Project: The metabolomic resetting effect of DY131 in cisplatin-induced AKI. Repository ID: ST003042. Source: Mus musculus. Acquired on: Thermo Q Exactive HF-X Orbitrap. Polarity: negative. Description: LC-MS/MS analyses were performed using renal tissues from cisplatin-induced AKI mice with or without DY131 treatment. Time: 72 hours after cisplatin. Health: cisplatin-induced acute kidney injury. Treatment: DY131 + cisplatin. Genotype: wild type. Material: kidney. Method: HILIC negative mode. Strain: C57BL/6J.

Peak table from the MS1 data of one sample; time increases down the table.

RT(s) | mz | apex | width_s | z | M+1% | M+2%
153 | 94.029 | 7.0e4 | 18 | - | - | -
154 | 84.008 | 1.4e5 | 19 | - | - | -
154 | 251.078 | 1.2e5 | 5 | - | - | -
154 | 484.275 | 3.9e4 | 10 | - | - | -
155 | 187.018 | 1.4e5 | 5 | - | - | -
155 | 234.061 | 1.2e5 | 12 | - | - | -
155 | 139.937 | 7.5e4 | 23 | - | - | -
155 | 156.000 | 7.1e4 | 31 | - | - | -
155 | 157.991 | 6.3e4 | 8 | - | - | -
155 | 228.993 | 5.5e4 | 15 | - | - | -
155 | 239.076 | 4.0e4 | 9 | - | - | -
155 | 723.982 | 3.4e4 | 7 | - | - | -
156 | 121.998 | 1.1e5 | 5 | - | - | -
156 | 436.077 | 1.1e5 | 20 | - | - | -
156 | 418.067 | 3.5e4 | 7 | - | - | -
157 | 218.006 | 5.2e4 | 14 | - | - | -
157 | 299.098 | 1.9e5 | 8 | - | - | -
157 | 192.050 | 9.3e4 | 13 | - | - | -
158 | 419.064 | 1.1e5 | 23 | - | - | -
158 | 558.290 | 8.7e4 | 7 | - | - | -
158 | 91.029 | 7.5e4 | 10 | - | - | -
158 | 936.574 | 7.0e4 | 5 | - | - | -
158 | 331.054 | 4.2e4 | 12 | - | - | -
159 | 323.088 | 2.3e5 | 12 | - | - | -
159 | 169.007 | 1.2e5 | 8 | - | - | -
159 | 237.061 | 9.9e4 | 15 | - | - | -
159 | 263.070 | 5.3e4 | 8 | - | - | -
159 | 236.105 | 5.0e4 | 14 | - | - | -
160 | 872.582 | 1.9e5 | 5 | - | - | -
160 | 267.108 | 1.8e5 | 6 | - | - | -
160 | 187.087 | 1.3e5 | 14 | - | - | -
161 | 157.122 | 1.5e5 | 61 | - | - | -
161 | 468.103 | 1.1e5 | 17 | - | - | -
161 | 226.144 | 1.1e5 | 14 | - | - | -
161 | 124.606 | 1.0e5 | 8 | - | - | -
161 | 225.026 | 5.7e4 | 4 | - | - | -
162 | 889.579 | 2.4e5 | 8 | - | - | -
162 | 93.033 | 8.9e4 | 15 | - | - | -
163 | 228.160 | 2.2e5 | 11 | - | - | -
163 | 777.562 | 9.8e4 | 9 | - | - | -
